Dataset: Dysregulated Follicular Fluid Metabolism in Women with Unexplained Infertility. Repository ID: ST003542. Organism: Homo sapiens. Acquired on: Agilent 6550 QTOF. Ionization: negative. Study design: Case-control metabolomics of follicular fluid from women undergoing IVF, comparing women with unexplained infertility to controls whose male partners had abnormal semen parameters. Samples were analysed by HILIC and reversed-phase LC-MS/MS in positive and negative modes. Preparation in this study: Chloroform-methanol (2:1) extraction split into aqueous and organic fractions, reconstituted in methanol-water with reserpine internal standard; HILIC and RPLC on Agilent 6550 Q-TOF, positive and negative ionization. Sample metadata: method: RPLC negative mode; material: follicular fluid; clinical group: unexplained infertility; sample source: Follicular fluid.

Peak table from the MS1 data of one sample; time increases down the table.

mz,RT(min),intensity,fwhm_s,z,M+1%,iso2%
268.9085,3.17,6.3e2,45,-,-,-
124.8878,3.17,6.1e2,8,-,-,-
236.8925,3.17,5.9e2,15,-,-,-
279.8520,3.17,5.4e2,15,-,-,-
323.0066,3.17,3.3e2,10,-,-,-
152.8543,3.17,3.1e2,16,-,-,-
406.8960,3.18,1.4e3,100,-,-,-
296.9032,3.18,7.7e2,61,-,-,-
194.9843,3.20,5.7e2,46,-,-,-
148.9454,3.20,5.0e2,41,-,-,-
216.9191,3.20,2.7e2,9,-,-,-
228.8514,3.22,4.3e2,14,-,-,-
173.8379,3.26,4.9e2,25,-,-,-
318.9805,3.26,3.8e2,15,-,-,-
296.9450,3.26,3.5e2,16,-,-,-
154.9446,3.29,1.4e3,50,-,-,-
172.9213,3.29,1.1e3,21,-,-,-
292.9824,3.29,6.0e2,28,-,-,-
358.9909,3.29,4.9e2,23,-,-,-
276.9894,3.29,3.6e2,9,-,-,-
131.8865,3.31,8.9e2,56,-,-,-
254.9357,3.31,7.1e2,38,-,-,-
260.9279,3.31,5.8e2,12,-,-,-
288.8703,3.31,4.1e2,16,-,-,-
356.9848,3.31,3.9e2,26,-,-,-
143.8622,3.34,5.8e2,12,-,-,-
202.9562,3.34,4.9e2,63,-,-,-
278.9817,3.34,3.9e2,9,-,-,-
202.8224,3.34,3.4e2,18,-,-,-
264.7767,3.36,7.5e2,53,-,-,-
266.7977,3.36,6.7e2,54,-,-,-
228.9865,3.36,6.3e2,24,-,-,-
170.9828,3.36,5.6e2,20,-,-,-
208.8416,3.36,5.5e2,25,-,-,-
165.8366,3.36,5.0e2,16,-,-,-
204.8223,3.36,4.9e2,16,-,-,-
155.9053,3.36,4.5e2,16,-,-,-
195.0467,3.36,4.3e2,15,-,-,-
332.9147,3.36,4.2e2,14,-,-,-
317.8257,3.36,4.1e2,29,-,-,-
260.8115,3.36,3.8e2,17,-,-,-
553.1596,3.36,3.3e2,9,-,-,-
174.9193,3.38,1.3e3,61,-,-,-
150.8573,3.38,1.2e3,205,-,-,-
206.0802,3.38,1.0e3,46,-,-,-
159.8556,3.38,7.0e2,30,-,-,-
191.0514,3.38,6.0e2,17,-,-,-
214.9925,3.38,4.7e2,14,-,-,-
176.9149,3.38,4.2e2,9,-,-,-
132.8796,3.39,2.1e3,27,-,-,-
236.8925,3.39,5.5e2,19,-,-,-
210.9953,3.39,5.3e2,12,-,-,-
126.9008,3.39,4.6e2,6,-,-,-
342.9994,3.39,3.1e2,9,-,-,-
228.9563,3.41,7.2e2,23,-,-,-
270.7933,3.41,6.9e2,120,-,-,-
232.9801,3.41,4.4e2,29,-,-,-
270.8568,3.41,3.5e2,18,-,-,-
334.9916,3.45,6.3e2,6,-,-,-
140.9928,3.45,5.5e2,6,-,-,-
248.9926,3.45,5.5e2,24,-,-,-
194.9251,3.45,4.5e2,33,-,-,-
301.0053,3.45,4.5e2,7,-,-,-
181.8937,3.45,4.4e2,60,-,-,-
171.0127,3.45,4.1e2,20,-,-,-
176.8318,3.46,9.1e2,39,-,-,-
220.9808,3.46,6.2e2,17,-,-,-
315.8275,3.46,5.3e2,61,-,-,-
260.9246,3.46,5.2e2,16,-,-,-
166.9898,3.46,3.7e2,45,-,-,-
132.8827,3.48,1.8e3,18,-,-,-
184.9464,3.48,1.3e3,145,-,-,-
180.9867,3.48,8.3e2,9,-,-,-
178.9762,3.48,6.4e2,7,-,-,-
208.9822,3.48,5.6e2,24,-,-,-
232.9838,3.48,5.5e2,10,-,-,-
292.9794,3.48,5.1e2,6,-,-,-
186.9928,3.48,4.7e2,10,-,-,-
312.9874,3.48,3.9e2,16,-,-,-
234.9966,3.48,3.7e2,14,-,-,-
407.8957,3.48,3.4e2,20,-,-,-
132.8664,3.50,1.2e3,9,-,-,-
192.9283,3.50,7.4e2,37,-,-,-
258.7594,3.50,6.7e2,26,-,-,-
270.9779,3.50,5.1e2,18,-,-,-
306.9333,3.50,4.5e2,28,-,-,-
260.9920,3.50,4.3e2,17,-,-,-
314.8742,3.50,3.7e2,18,-,-,-
324.9875,3.51,6.5e2,18,-,-,-
128.9940,3.51,5.8e2,11,-,-,-
196.9826,3.51,5.2e2,14,-,-,-
103.9166,3.51,4.8e2,40,-,-,-
256.2324,3.51,4.0e2,10,-,-,-
230.9825,3.55,8.5e2,29,-,-,-
117.9252,3.55,7.0e2,61,-,-,-
204.8213,3.55,5.8e2,54,-,-,-
326.9855,3.55,4.8e2,20,-,-,-
222.9968,3.55,4.7e2,15,-,-,-
140.9502,3.55,3.6e2,12,-,-,-
258.8130,3.57,8.1e2,30,-,-,-
244.9803,3.57,5.9e2,18,-,-,-
356.9936,3.57,4.9e2,21,-,-,-
142.9899,3.57,4.9e2,19,-,-,-
194.9011,3.57,4.5e2,17,-,-,-
181.8329,3.57,4.2e2,8,-,-,-
110.9043,3.58,7.3e2,41,-,-,-
210.9353,3.58,6.3e2,15,-,-,-
160.9130,3.58,5.9e2,14,-,-,-
300.9859,3.58,5.6e2,17,-,-,-
312.9054,3.58,4.3e2,22,-,-,-
172.9230,3.60,1.2e3,44,-,-,-
494.1505,3.60,1.1e3,25,-,-,-
254.9361,3.60,8.0e2,21,-,-,-
208.8967,3.60,6.3e2,18,-,-,-
250.8987,3.60,5.9e2,24,-,-,-
130.9623,3.60,5.1e2,13,-,-,-
196.9408,3.60,4.2e2,47,-,-,-
146.9845,3.60,4.1e2,38,-,-,-
226.9900,3.64,6.7e2,16,-,-,-
296.9942,3.64,5.9e2,15,-,-,-
284.9948,3.64,5.7e2,19,-,-,-
168.9875,3.64,5.2e2,28,-,-,-
299.0103,3.64,4.9e2,24,-,-,-
204.8194,3.64,4.4e2,25,-,-,-
252.9386,3.67,6.2e2,24,-,-,-
322.9935,3.67,4.9e2,13,-,-,-
205.8330,3.69,1.0e3,17,-,-,-
256.9506,3.69,5.8e2,23,-,-,-
268.9826,3.69,5.4e2,24,-,-,-
245.0000,3.69,4.9e2,20,-,-,-
312.8765,3.69,4.4e2,8,-,-,-
266.7726,3.69,4.4e2,24,-,-,-
143.0657,3.71,2.1e3,24,-,-,-
154.9442,3.71,1.3e3,51,-,-,-
496.1494,3.71,5.6e2,23,-,-,-
236.9836,3.71,5.2e2,16,-,-,-
210.8389,3.71,4.5e2,22,-,-,-
310.9105,3.71,4.0e2,21,-,-,-
399.0086,3.71,3.9e2,14,-,-,-
180.8540,3.71,3.4e2,19,-,-,-
397.0103,3.71,2.9e2,14,-,-,-
229.8681,3.74,4.2e2,15,-,-,-
188.9948,3.74,3.9e2,12,-,-,-
255.2274,3.76,1.3e3,111,-,-,-
296.1233,3.76,9.3e2,23,-,-,-
170.9843,3.76,7.2e2,28,-,-,-
336.9863,3.76,5.5e2,12,-,-,-
132.9886,3.76,4.3e2,20,-,-,-
331.9159,3.76,3.7e2,15,-,-,-
355.0079,3.76,3.6e2,15,-,-,-
145.8798,3.76,3.4e2,13,-,-,-
186.0513,3.78,4.3e3,28,1,15,-
281.1001,3.78,6.4e2,29,-,-,-
186.9958,3.78,5.5e2,14,-,-,-
364.9979,3.78,4.2e2,8,-,-,-
196.9813,3.78,4.1e2,12,-,-,-
332.9118,3.78,3.9e2,43,-,-,-
405.0102,3.78,3.7e2,13,-,-,-
178.9749,3.79,7.0e2,15,-,-,-
218.9242,3.79,6.1e2,16,-,-,-
272.9020,3.79,6.0e2,57,-,-,-
266.7941,3.79,5.6e2,12,-,-,-
192.8813,3.79,5.2e2,31,-,-,-
212.8898,3.79,3.6e2,15,-,-,-
286.8766,3.79,3.5e2,10,-,-,-
260.9245,3.83,5.9e2,11,-,-,-
136.8628,3.83,5.8e2,12,-,-,-
555.1609,3.83,2.3e2,12,-,-,-
248.9903,3.87,6.7e2,12,-,-,-
152.9923,3.87,5.5e2,12,-,-,-
279.0017,3.87,5.3e2,11,-,-,-
316.9781,3.87,4.9e2,9,-,-,-
140.9530,3.87,4.3e2,10,-,-,-
349.0108,3.87,4.2e2,12,-,-,-
190.9884,3.87,4.1e2,26,-,-,-
320.7375,3.87,3.6e2,9,-,-,-
210.8951,3.88,7.1e2,65,-,-,-
268.9797,3.88,6.4e2,10,-,-,-
278.9363,3.88,6.0e2,24,-,-,-
324.9857,3.88,5.8e2,12,-,-,-
252.9381,3.88,5.8e2,50,-,-,-
140.9902,3.88,5.4e2,10,-,-,-
276.9295,3.88,5.2e2,20,-,-,-
390.9885,3.88,4.8e2,16,-,-,-
342.9880,3.88,4.1e2,12,-,-,-
165.0154,3.88,3.9e2,13,-,-,-
135.0413,3.88,3.1e2,9,-,-,-
134.8629,3.90,1.3e3,28,-,-,-
159.8413,3.90,9.9e2,53,-,-,-
182.9481,3.90,6.9e2,30,-,-,-
316.9975,3.90,6.7e2,21,-,-,-
350.9950,3.90,6.7e2,22,-,-,-
278.9837,3.90,5.8e2,27,-,-,-
318.9761,3.90,5.6e2,17,-,-,-
416.9980,3.90,3.9e2,12,-,-,-
281.2430,3.90,3.7e2,51,-,-,-
242.0752,3.90,3.2e2,6,-,-,-
132.8652,3.93,1.2e3,15,-,-,-
218.9272,3.93,6.9e2,72,-,-,-
202.7993,3.93,5.4e2,17,-,-,-
